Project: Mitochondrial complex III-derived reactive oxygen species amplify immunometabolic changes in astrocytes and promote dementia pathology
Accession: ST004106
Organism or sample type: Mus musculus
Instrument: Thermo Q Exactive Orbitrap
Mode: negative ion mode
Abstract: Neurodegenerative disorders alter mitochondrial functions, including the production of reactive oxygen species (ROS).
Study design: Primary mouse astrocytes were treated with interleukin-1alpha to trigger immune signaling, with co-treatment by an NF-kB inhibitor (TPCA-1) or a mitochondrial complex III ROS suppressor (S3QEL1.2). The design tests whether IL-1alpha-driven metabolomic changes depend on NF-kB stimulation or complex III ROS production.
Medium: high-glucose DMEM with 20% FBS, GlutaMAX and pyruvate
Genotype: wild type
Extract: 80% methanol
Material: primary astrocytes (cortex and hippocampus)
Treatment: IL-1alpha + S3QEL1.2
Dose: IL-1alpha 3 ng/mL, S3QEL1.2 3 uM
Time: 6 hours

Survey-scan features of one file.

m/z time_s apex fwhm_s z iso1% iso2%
530.301 140 9.4e4 22 - - -
462.299 140 8.9e4 25 1 30 -
285.207 140 5.6e4 21 - - -
179.071 140 4.7e4 12 - - -
532.298 140 2.9e4 20 - - -
293.645 141 9.3e4 16 2 26 -
232.994 141 3.7e4 14 - - -
379.216 141 3.6e4 11 - - -
185.057 141 3.1e4 177 - - -
385.075 141 2.9e4 10 - - -
526.315 142 7.2e4 19 - - -
253.144 142 6.6e4 14 - - -
460.289 142 2.9e4 21 - - -
478.294 143 1.3e5 25 1 29 -
169.123 143 9.6e4 11 - - -
452.278 145 8.7e4 30 1 26 -
167.108 145 4.0e4 11 - - -
249.032 146 7.9e4 10 - - -
483.169 147 8.2e4 16 1 30 -
144.045 147 5.7e4 11 - - -
199.007 147 5.5e4 11 - - -
377.200 147 3.4e4 16 - - -
254.030 148 8.6e4 11 - - -
501.216 148 3.0e4 14 - - -
437.286 148 2.8e4 20 - - -
187.134 150 1.2e5 11 - - -
270.117 150 7.7e4 18 - - -
329.233 150 3.0e4 26 - - -
195.089 150 2.8e4 174 - - -
270.025 151 1.1e5 11 - - -
199.134 152 5.8e4 21 - - -
387.194 152 5.2e4 15 - - -
329.190 153 1.4e5 14 1 19 -
351.217 153 1.2e5 15 1 23 -
201.113 155 7.5e4 13 - - -
150.002 155 3.8e4 22 - - -
155.108 156 5.5e4 16 - - -
280.622 156 4.4e4 15 - - -
524.299 156 3.7e4 27 - - -
248.080 156 3.6e4 22 - - -
141.067 156 3.0e4 200 - - -
277.017 157 7.8e4 13 - - -
177.092 157 3.2e4 14 - - -
522.283 158 5.2e4 26 - - -
599.320 158 3.2e4 31 - - -
215.165 160 1.0e5 17 - - -
279.629 160 3.8e4 17 - - -
271.985 160 3.4e4 12 - - -
202.091 160 3.2e4 8 - - -
619.289 161 3.4e4 24 - - -
183.004 161 3.0e4 12 - - -
173.118 162 5.6e4 15 - - -
211.097 164 1.4e5 10 - - -
230.013 164 3.4e4 10 - - -
351.184 165 3.0e4 10 - - -
351.033 169 2.1e5 10 1 20 -
226.018 169 1.4e5 10 - - -
185.118 170 8.0e4 40 - - -
281.059 171 1.8e5 12 2 26 -
168.103 171 5.9e4 8 - - -
329.170 171 5.2e4 10 - - -
242.013 171 3.6e4 13 - - -
353.233 173 4.1e4 9 - - -
201.149 174 9.7e4 7 - - -
203.002 174 8.6e4 17 - - -
301.157 174 6.4e4 10 - - -
255.630 174 4.1e4 8 - - -
278.153 174 4.0e4 5 - - -
159.102 175 2.9e5 5 - - -
171.102 175 1.5e5 33 - - -
183.102 175 1.4e5 7 - - -
175.097 175 1.1e5 5 - - -
188.039 175 9.2e4 4 - - -
347.244 175 6.4e4 7 - - -
245.139 175 4.9e4 4 - - -
335.223 175 4.2e4 8 - - -
196.098 175 4.1e4 5 - - -
333.207 175 3.9e4 7 - - -
127.076 175 3.8e4 164 - - -
213.113 175 3.4e4 8 - - -
448.306 177 4.5e5 12 1 29 5
145.087 177 9.9e4 7 - - -
272.124 177 5.9e4 12 - - -
228.160 178 3.6e4 8 - - -
273.133 178 3.4e4 12 - - -
209.949 181 2.1e5 5 - - -
194.046 183 3.5e4 29 - - -
122.025 184 3.5e5 112 - - -
112.981 184 9.1e4 6 - - -
211.010 184 6.7e4 18 - - -
112.979 184 3.0e4 19 - - -
112.981 186 1.0e5 6 - - -
514.284 186 5.0e4 23 - - -
239.997 187 9.3e4 19 - - -
182.046 188 4.5e5 24 1 9 -
226.978 189 1.3e5 14 - - -
194.988 189 1.1e5 20 - - -
197.963 191 1.1e5 15 - - -
170.944 191 5.3e4 19 - - -
101.981 191 3.9e4 75 - - -
